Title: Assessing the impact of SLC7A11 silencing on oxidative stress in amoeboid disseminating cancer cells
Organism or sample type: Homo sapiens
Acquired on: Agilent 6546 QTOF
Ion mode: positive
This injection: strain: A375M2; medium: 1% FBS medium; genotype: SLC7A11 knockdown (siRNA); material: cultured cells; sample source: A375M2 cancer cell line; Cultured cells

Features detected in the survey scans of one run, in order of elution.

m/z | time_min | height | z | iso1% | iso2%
1131.661 | 10.35 | 4.9e3 | - | - | -
230.889 | 10.35 | 4.9e3 | - | - | -
130.085 | 10.36 | 1.1e4 | - | - | -
1028.973 | 10.36 | 8.3e3 | - | - | -
242.032 | 10.36 | 7.9e3 | - | - | -
870.743 | 10.36 | 7.8e3 | - | - | -
1131.569 | 10.36 | 7.7e3 | - | - | -
1029.061 | 10.36 | 6.9e3 | - | - | -
854.303 | 10.36 | 6.5e3 | - | - | -
870.588 | 10.36 | 5.9e3 | - | - | -
326.867 | 10.36 | 5.7e3 | - | - | -
942.973 | 10.36 | 5.6e3 | - | - | -
1257.409 | 10.36 | 5.5e3 | - | - | -
870.909 | 10.36 | 5.2e3 | - | - | -
1131.867 | 10.36 | 4.6e3 | - | - | -
453.341 | 10.38 | 1.2e4 | - | - | -
854.083 | 10.38 | 9.2e3 | - | - | -
797.345 | 10.38 | 9.2e3 | - | - | -
943.221 | 10.38 | 8.4e3 | - | - | -
1028.790 | 10.38 | 7.5e3 | - | - | -
854.368 | 10.38 | 6.7e3 | - | - | -
870.665 | 10.38 | 6.5e3 | - | - | -
1257.076 | 10.38 | 6.1e3 | - | - | -
1028.693 | 10.38 | 6.1e3 | - | - | -
797.280 | 10.38 | 5.8e3 | - | - | -
491.296 | 10.38 | 5.4e3 | - | - | -
1065.528 | 10.40 | 1.0e4 | - | - | -
919.857 | 10.40 | 9.8e3 | - | - | -
1065.669 | 10.40 | 8.2e3 | - | - | -
797.211 | 10.40 | 7.9e3 | - | - | -
854.225 | 10.40 | 7.4e3 | - | - | -
797.142 | 10.40 | 7.4e3 | - | - | -
999.182 | 10.40 | 7.1e3 | - | - | -
943.387 | 10.40 | 6.8e3 | - | - | -
919.781 | 10.40 | 6.2e3 | - | - | -
1257.512 | 10.40 | 5.8e3 | - | - | -
1065.394 | 10.40 | 5.7e3 | - | - | -
1029.151 | 10.40 | 5.6e3 | - | - | -
996.513 | 10.40 | 5.4e3 | - | - | -
854.432 | 10.40 | 5.4e3 | - | - | -
1257.067 | 10.40 | 5.2e3 | - | - | -
1257.289 | 10.40 | 5.1e3 | - | - | -
996.345 | 10.40 | 5.0e3 | - | - | -
786.762 | 10.40 | 4.8e3 | - | - | -
1131.773 | 10.40 | 4.8e3 | - | - | -
854.152 | 10.41 | 9.8e3 | - | - | -
1141.637 | 10.41 | 9.4e3 | - | - | -
854.011 | 10.41 | 8.2e3 | 2 | 78 | -
919.934 | 10.41 | 8.1e3 | - | - | -
999.125 | 10.41 | 7.9e3 | - | - | -
919.702 | 10.41 | 7.1e3 | - | - | -
1141.850 | 10.41 | 6.7e3 | - | - | -
854.235 | 10.41 | 6.5e3 | - | - | -
1141.573 | 10.41 | 6.4e3 | - | - | -
999.058 | 10.41 | 6.3e3 | - | - | -
854.023 | 10.41 | 5.9e3 | - | - | -
853.937 | 10.41 | 5.9e3 | 2 | 108 | -
940.412 | 10.41 | 5.5e3 | - | - | -
1065.601 | 10.43 | 9.1e3 | - | - | -
1065.464 | 10.43 | 6.4e3 | - | - | -
1085.930 | 10.43 | 6.3e3 | - | - | -
999.068 | 10.43 | 6.1e3 | - | - | -
1141.498 | 10.43 | 5.7e3 | 2 | 96 | -
919.628 | 10.43 | 5.6e3 | - | - | -
855.724 | 10.43 | 5.5e3 | - | - | -
1141.784 | 10.43 | 4.8e3 | - | - | -
797.413 | 10.43 | 4.6e3 | - | - | -
1073.867 | 10.45 | 1.3e4 | - | - | -
1065.731 | 10.45 | 8.9e3 | - | - | -
1150.568 | 10.45 | 8.2e3 | - | - | -
1150.853 | 10.45 | 7.3e3 | - | - | -
1150.498 | 10.45 | 7.1e3 | - | - | -
998.932 | 10.45 | 7.0e3 | - | - | -
1150.583 | 10.45 | 6.8e3 | - | - | -
1163.281 | 10.45 | 6.8e3 | - | - | -
1006.682 | 10.45 | 6.7e3 | - | - | -
295.113 | 10.45 | 5.9e3 | - | - | -
1007.053 | 10.45 | 5.9e3 | - | - | -
1141.651 | 10.45 | 5.1e3 | 3 | 107 | -
920.091 | 10.45 | 4.7e3 | - | - | -
999.245 | 10.45 | 4.6e3 | - | - | -
1073.934 | 10.46 | 1.1e4 | - | - | -
1006.871 | 10.46 | 9.7e3 | - | - | -
1074.198 | 10.46 | 8.6e3 | - | - | -
1150.718 | 10.46 | 8.3e3 | - | - | -
1073.803 | 10.46 | 7.6e3 | 3 | 97 | -
1006.945 | 10.46 | 7.6e3 | - | - | -
1150.428 | 10.46 | 7.1e3 | 2 | 84 | -
998.998 | 10.46 | 7.0e3 | - | - | -
1006.697 | 10.46 | 6.5e3 | - | - | -
999.112 | 10.46 | 5.5e3 | - | - | -
1085.795 | 10.46 | 5.2e3 | - | - | -
857.170 | 10.46 | 5.1e3 | - | - | -
1074.399 | 10.46 | 4.9e3 | - | - | -
747.513 | 10.46 | 4.8e3 | - | - | -
999.259 | 10.46 | 4.6e3 | - | - | -
1006.810 | 10.48 | 9.4e3 | - | - | -
1006.882 | 10.48 | 7.7e3 | - | - | -
1006.747 | 10.48 | 7.6e3 | - | - | -
1150.788 | 10.48 | 7.5e3 | - | - | -
978.567 | 10.48 | 7.2e3 | - | - | -
1007.002 | 10.48 | 7.1e3 | - | - | -
1065.932 | 10.48 | 6.4e3 | - | - | -
1065.868 | 10.48 | 6.3e3 | - | - | -
1073.734 | 10.48 | 6.0e3 | 3 | 177 | -
1073.656 | 10.48 | 5.9e3 | 3 | 232 | -
1065.330 | 10.48 | 5.5e3 | - | - | -
978.699 | 10.48 | 5.5e3 | - | - | -
671.342 | 10.48 | 5.5e3 | - | - | -
1006.935 | 10.48 | 5.5e3 | - | - | -
980.391 | 10.48 | 5.4e3 | - | - | -
1085.529 | 10.48 | 4.8e3 | - | - | -
947.641 | 10.48 | 4.8e3 | - | - | -
1162.988 | 10.48 | 4.6e3 | - | - | -
1065.794 | 10.50 | 9.2e3 | - | - | -
1150.645 | 10.50 | 8.5e3 | - | - | -
296.159 | 10.50 | 8.4e3 | - | - | -
1007.066 | 10.50 | 7.1e3 | - | - | -
1163.141 | 10.50 | 6.2e3 | - | - | -
1073.722 | 10.50 | 6.2e3 | - | - | -
1067.514 | 10.50 | 5.3e3 | - | - | -
1163.352 | 10.50 | 4.8e3 | - | - | -
976.731 | 10.50 | 4.7e3 | - | - | -
978.394 | 10.50 | 4.6e3 | - | - | -
857.369 | 10.51 | 6.6e3 | - | - | -
1085.730 | 10.51 | 6.4e3 | - | - | -
1007.120 | 10.51 | 6.2e3 | - | - | -
1085.663 | 10.51 | 5.9e3 | - | - | -
236.909 | 10.51 | 5.1e3 | - | - | -
1007.137 | 10.51 | 4.8e3 | - | - | -
121.050 | 10.51 | 4.7e3 | - | - | -
255.943 | 10.51 | 4.7e3 | - | - | -
947.884 | 10.51 | 4.5e3 | - | - | -
962.729 | 10.53 | 4.9e3 | - | - | -
200.928 | 10.53 | 4.7e3 | - | - | -
1073.668 | 10.53 | 4.6e3 | - | - | -
1007.192 | 10.55 | 4.7e3 | - | - | -
352.933 | 10.55 | 4.5e3 | - | - | -
1085.592 | 10.56 | 5.6e3 | - | - | -
1006.824 | 10.56 | 4.7e3 | - | - | -
802.727 | 10.56 | 4.6e3 | - | - | -
745.414 | 10.58 | 2.4e4 | 1 | 32 | -
103.955 | 10.58 | 5.7e3 | - | - | -
854.153 | 10.58 | 5.2e3 | - | - | -
396.883 | 10.60 | 5.0e3 | - | - | -
100.963 | 10.63 | 4.6e3 | - | - | -
269.111 | 10.65 | 6.3e3 | - | - | -
264.897 | 10.65 | 5.1e3 | - | - | -
1150.720 | 10.65 | 4.5e3 | - | - | -
789.440 | 10.66 | 1.3e4 | - | - | -
337.139 | 10.66 | 7.5e3 | - | - | -
808.747 | 10.66 | 4.6e3 | - | - | -
406.215 | 10.68 | 2.3e4 | 2 | 43 | -
440.861 | 10.68 | 5.3e3 | - | - | -
701.488 | 10.68 | 4.7e3 | - | - | -
196.915 | 10.70 | 1.1e4 | - | - | -
611.321 | 10.70 | 6.2e3 | - | - | -
604.800 | 10.70 | 4.5e3 | - | - | -
127.071 | 10.70 | 4.5e3 | - | - | -
327.118 | 10.71 | 1.1e4 | - | - | -
291.093 | 10.73 | 1.7e4 | - | - | -
212.156 | 10.73 | 9.5e3 | - | - | -
355.061 | 10.75 | 1.9e4 | - | - | -
251.101 | 10.75 | 1.2e4 | - | - | -
301.112 | 10.75 | 8.4e3 | - | - | -
265.103 | 10.75 | 7.6e3 | - | - | -
334.114 | 10.75 | 7.2e3 | - | - | -
113.070 | 10.75 | 6.7e3 | - | - | -
586.030 | 10.75 | 6.4e3 | - | - | -
471.057 | 10.75 | 6.1e3 | - | - | -
144.065 | 10.75 | 4.8e3 | - | - | -
996.398 | 10.75 | 4.7e3 | - | - | -
230.047 | 10.76 | 2.1e4 | - | - | -
127.086 | 10.76 | 7.8e3 | - | - | -
416.083 | 10.76 | 7.1e3 | - | - | -
833.463 | 10.76 | 6.8e3 | - | - | -
396.881 | 10.76 | 5.7e3 | - | - | -
873.831 | 10.76 | 4.7e3 | - | - | -
200.899 | 10.76 | 4.6e3 | - | - | -
608.009 | 10.76 | 4.5e3 | - | - | -
428.228 | 10.78 | 1.6e4 | 2 | 46 | -
382.101 | 10.78 | 1.4e4 | - | - | -
374.915 | 10.78 | 6.9e3 | - | - | -
396.100 | 10.78 | 4.6e3 | - | - | -
897.050 | 10.81 | 5.5e3 | - | - | -
655.346 | 10.83 | 7.2e3 | - | - | -
176.979 | 10.83 | 5.5e3 | - | - | -
410.067 | 10.83 | 5.3e3 | - | - | -
824.712 | 10.83 | 4.5e3 | - | - | -
450.241 | 10.85 | 1.1e4 | - | - | -
196.916 | 10.85 | 1.0e4 | - | - | -
786.767 | 10.86 | 4.9e3 | - | - | -
1023.674 | 10.91 | 7.7e3 | - | - | -
992.603 | 10.91 | 6.7e3 | - | - | -
701.489 | 10.93 | 1.9e4 | 1 | 39 | -
968.477 | 10.93 | 1.3e4 | - | - | -
920.005 | 10.93 | 1.3e4 | - | - | -
836.647 | 10.93 | 7.2e3 | - | - | -
921.456 | 10.93 | 6.8e3 | - | - | -
1021.939 | 10.93 | 6.6e3 | - | - | -
840.681 | 10.93 | 6.3e3 | - | - | -
968.546 | 10.95 | 1.5e4 | - | - | -
968.369 | 10.95 | 1.4e4 | - | - | -
968.428 | 10.95 | 1.3e4 | - | - | -
968.319 | 10.95 | 1.3e4 | - | - | -
209.091 | 10.95 | 1.2e4 | - | - | -
876.340 | 10.95 | 1.2e4 | - | - | -
1022.170 | 10.95 | 1.2e4 | - | - | -
968.589 | 10.95 | 1.2e4 | 1 | 71 | -
1022.334 | 10.95 | 1.1e4 | - | - | -
1022.391 | 10.95 | 9.9e3 | 1 | 77 | -
920.156 | 10.95 | 9.8e3 | - | - | -
836.550 | 10.95 | 9.7e3 | - | - | -
101.070 | 10.95 | 9.6e3 | - | - | -
301.112 | 10.95 | 9.0e3 | - | - | -
968.267 | 10.95 | 8.8e3 | - | - | -
876.196 | 10.95 | 8.7e3 | - | - | -
1082.117 | 10.95 | 8.7e3 | - | - | -
1082.182 | 10.95 | 8.4e3 | - | - | -
968.686 | 10.95 | 8.2e3 | - | - | -
396.895 | 10.95 | 7.6e3 | - | - | -
1083.700 | 10.95 | 7.3e3 | - | - | -
968.395 | 10.95 | 7.2e3 | 3 | 158 | -
1022.635 | 10.95 | 6.9e3 | - | - | -
800.311 | 10.95 | 6.8e3 | - | - | -
1083.646 | 10.95 | 6.7e3 | - | - | -
877.440 | 10.95 | 6.3e3 | - | - | -
1022.227 | 10.96 | 1.5e4 | - | - | -
920.055 | 10.96 | 1.5e4 | 1 | 47 | -
968.532 | 10.96 | 1.3e4 | 1 | 66 | -
1022.059 | 10.96 | 1.3e4 | 2 | 64 | -
876.243 | 10.96 | 1.0e4 | - | - | -
876.294 | 10.96 | 9.9e3 | - | - | -
920.257 | 10.96 | 9.3e3 | - | - | -
920.204 | 10.96 | 9.0e3 | - | - | -
968.330 | 10.96 | 8.8e3 | - | - | -
969.692 | 10.96 | 8.7e3 | - | - | -
1022.185 | 10.96 | 8.7e3 | - | - | -
921.404 | 10.96 | 8.1e3 | - | - | -
1032.112 | 10.96 | 7.8e3 | - | - | -
1083.593 | 10.96 | 7.3e3 | - | - | -
968.853 | 10.96 | 7.2e3 | - | - | -
921.358 | 10.96 | 6.6e3 | - | - | -
977.686 | 10.96 | 6.5e3 | - | - | -
921.626 | 10.96 | 6.3e3 | - | - | -
1083.480 | 10.96 | 6.2e3 | - | - | -
836.416 | 10.96 | 5.9e3 | - | - | -
144.065 | 10.96 | 5.6e3 | - | - | -
1082.061 | 10.96 | 5.5e3 | - | - | -
920.275 | 10.96 | 5.4e3 | - | - | -
1006.697 | 10.96 | 5.2e3 | - | - | -
968.639 | 10.98 | 1.2e4 | 1 | 66 | -
1022.112 | 10.98 | 1.2e4 | - | - | -
919.955 | 10.98 | 9.7e3 | 2 | 73 | -
1082.358 | 10.98 | 8.8e3 | - | - | -
1022.446 | 10.98 | 8.3e3 | - | - | -
921.006 | 10.98 | 8.1e3 | 1 | 87 | -
1023.563 | 10.98 | 7.9e3 | - | - | -
970.791 | 10.98 | 7.5e3 | - | - | -
968.160 | 10.98 | 7.1e3 | 3 | 114 | -
1023.621 | 10.98 | 6.8e3 | - | - | -
1022.130 | 10.98 | 6.7e3 | 3 | 111 | -
921.307 | 10.98 | 6.4e3 | - | - | -
1149.753 | 10.98 | 6.1e3 | - | - | -
969.795 | 10.98 | 5.8e3 | - | - | -
837.419 | 10.98 | 5.8e3 | - | - | -
969.419 | 10.98 | 5.7e3 | 3 | 166 | -
1023.410 | 10.98 | 5.7e3 | - | - | -
876.152 | 10.98 | 5.7e3 | 3 | 119 | -
876.258 | 10.98 | 5.6e3 | - | - | -
348.114 | 11.00 | 2.3e4 | - | - | -
1022.284 | 11.00 | 1.2e4 | 1 | 55 | -
1082.294 | 11.00 | 1.1e4 | - | - | -
968.214 | 11.00 | 9.0e3 | - | - | -
876.389 | 11.00 | 8.8e3 | - | - | -
836.459 | 11.00 | 8.6e3 | - | - | -
1023.339 | 11.00 | 8.3e3 | - | - | -
1029.164 | 11.00 | 7.4e3 | - | - | -
1082.252 | 11.00 | 7.3e3 | - | - | -
919.800 | 11.00 | 6.3e3 | - | - | -
1092.580 | 11.00 | 5.2e3 | - | - | -
1082.415 | 11.01 | 1.0e4 | - | - | -
920.111 | 11.01 | 1.0e4 | 1 | 73 | -
968.379 | 11.01 | 9.4e3 | - | - | -
1031.891 | 11.01 | 8.6e3 | - | - | -
1022.009 | 11.01 | 8.5e3 | 2 | 77 | -
195.112 | 11.01 | 7.3e3 | - | - | -
921.255 | 11.01 | 7.2e3 | 1 | 80 | -
969.630 | 11.01 | 6.8e3 | - | - | -
975.166 | 11.01 | 6.8e3 | - | - | -
1089.540 | 11.01 | 6.4e3 | - | - | -
920.169 | 11.03 | 7.3e3 | - | - | -
919.907 | 11.03 | 6.9e3 | - | - | -
1089.891 | 11.03 | 5.4e3 | - | - | -
430.240 | 11.05 | 2.0e4 | - | - | -
214.926 | 11.05 | 1.2e4 | - | - | -
1023.446 | 11.05 | 8.1e3 | - | - | -
975.057 | 11.06 | 9.1e3 | - | - | -
1029.054 | 11.06 | 8.4e3 | - | - | -
434.843 | 11.08 | 1.2e4 | - | - | -
975.111 | 11.08 | 8.5e3 | - | - | -
970.478 | 11.08 | 8.0e3 | - | - | -
1084.649 | 11.08 | 7.9e3 | - | - | -
974.845 | 11.08 | 7.2e3 | - | - | -
1029.073 | 11.08 | 5.8e3 | - | - | -
1029.333 | 11.10 | 8.5e3 | - | - | -
974.959 | 11.10 | 7.7e3 | - | - | -
1029.228 | 11.10 | 7.5e3 | - | - | -
974.898 | 11.10 | 7.4e3 | - | - | -
1022.073 | 11.10 | 7.0e3 | - | - | -
1014.826 | 11.10 | 7.0e3 | - | - | -
926.258 | 11.10 | 6.9e3 | - | - | -
1029.395 | 11.10 | 6.8e3 | - | - | -
890.661 | 11.10 | 6.6e3 | - | - | -
1028.214 | 11.10 | 6.0e3 | - | - | -
1035.508 | 11.10 | 5.9e3 | - | - | -
1152.687 | 11.10 | 4.8e3 | - | - | -
1024.509 | 11.11 | 1.1e4 | - | - | -
942.410 | 11.11 | 1.0e4 | - | - | -
944.053 | 11.11 | 9.5e3 | - | - | -
1084.591 | 11.11 | 9.3e3 | - | - | -
972.107 | 11.11 | 8.7e3 | - | - | -
1152.623 | 11.11 | 8.4e3 | - | - | -
970.749 | 11.11 | 8.3e3 | - | - | -
922.000 | 11.11 | 8.2e3 | - | - | -
1014.896 | 11.11 | 8.2e3 | - | - | -
1024.285 | 11.11 | 7.7e3 | 2 | 75 | -
970.847 | 11.11 | 6.8e3 | - | - | -
978.474 | 11.11 | 6.5e3 | - | - | -
926.302 | 11.11 | 6.4e3 | - | - | -
882.580 | 11.11 | 6.2e3 | - | - | -
944.196 | 11.11 | 6.1e3 | - | - | -
1028.443 | 11.11 | 5.8e3 | - | - | -
396.892 | 11.11 | 5.8e3 | - | - | -
1016.600 | 11.11 | 5.3e3 | - | - | -
942.695 | 11.13 | 9.2e3 | - | - | -
926.359 | 11.13 | 7.9e3 | - | - | -
1025.888 | 11.13 | 7.6e3 | - | - | -
922.258 | 11.13 | 7.5e3 | 1 | 85 | -
1084.949 | 11.13 | 7.4e3 | - | - | -
971.851 | 11.13 | 7.1e3 | 2 | 118 | -
1031.900 | 11.13 | 7.0e3 | - | - | -
1084.824 | 11.13 | 6.7e3 | - | - | -
1084.894 | 11.13 | 6.6e3 | - | - | -
1084.709 | 11.13 | 6.6e3 | - | - | -
1084.760 | 11.13 | 6.2e3 | - | - | -
1022.660 | 11.13 | 6.2e3 | - | - | -
1073.823 | 11.13 | 6.0e3 | - | - | -
864.547 | 11.13 | 6.0e3 | - | - | -
1024.558 | 11.15 | 8.6e3 | 1 | 63 | -
972.244 | 11.15 | 8.5e3 | - | - | -
1024.670 | 11.15 | 8.2e3 | - | - | -
1084.777 | 11.15 | 7.6e3 | - | - | -
922.104 | 11.15 | 7.6e3 | - | - | -
975.327 | 11.15 | 7.5e3 | - | - | -
970.631 | 11.15 | 7.0e3 | - | - | -
978.686 | 11.15 | 7.0e3 | - | - | -
1031.507 | 11.15 | 6.7e3 | - | - | -
1018.203 | 11.15 | 5.2e3 | - | - | -
922.206 | 11.16 | 9.0e3 | - | - | -
1024.447 | 11.16 | 8.7e3 | - | - | -
972.487 | 11.16 | 8.6e3 | - | - | -
1024.834 | 11.16 | 7.7e3 | - | - | -
1033.053 | 11.16 | 7.2e3 | - | - | -
942.704 | 11.16 | 7.1e3 | - | - | -
1152.384 | 11.16 | 5.7e3 | - | - | -
879.512 | 11.16 | 5.3e3 | - | - | -
1024.613 | 11.18 | 8.4e3 | - | - | -
1152.562 | 11.18 | 8.4e3 | - | - | -
1024.634 | 11.18 | 7.0e3 | - | - | -
1014.976 | 11.18 | 6.9e3 | - | - | -
970.698 | 11.18 | 6.6e3 | - | - | -
1024.393 | 11.18 | 6.3e3 | - | - | -
1016.667 | 11.18 | 6.3e3 | - | - | -
970.683 | 11.20 | 7.6e3 | - | - | -
1024.345 | 11.20 | 7.2e3 | - | - | -
1024.532 | 11.20 | 7.1e3 | - | - | -
1036.555 | 11.20 | 7.0e3 | - | - | -
1034.164 | 11.20 | 6.9e3 | - | - | -
977.637 | 11.20 | 6.3e3 | - | - | -
1031.822 | 11.20 | 5.4e3 | - | - | -
304.152 | 11.21 | 8.3e3 | - | - | -
1031.562 | 11.21 | 6.8e3 | - | - | -
972.856 | 11.21 | 6.2e3 | - | - | -
1034.059 | 11.21 | 6.1e3 | - | - | -
1031.950 | 11.21 | 6.0e3 | 1 | 81 | -
929.605 | 11.21 | 5.4e3 | - | - | -
978.685 | 11.23 | 6.5e3 | - | - | -
1084.833 | 11.23 | 5.8e3 | - | - | -
1092.306 | 11.23 | 5.2e3 | - | - | -
971.587 | 11.23 | 4.9e3 | - | - | -
297.085 | 11.25 | 1.2e4 | - | - | -
1024.737 | 11.25 | 7.8e3 | - | - | -
120.080 | 11.25 | 6.3e3 | - | - | -
1034.350 | 11.25 | 6.1e3 | - | - | -
1028.683 | 11.25 | 5.7e3 | - | - | -
1031.727 | 11.26 | 6.0e3 | - | - | -
1024.455 | 11.26 | 5.4e3 | - | - | -
1024.775 | 11.26 | 5.0e3 | - | - | -
309.124 | 11.28 | 2.0e4 | - | - | -
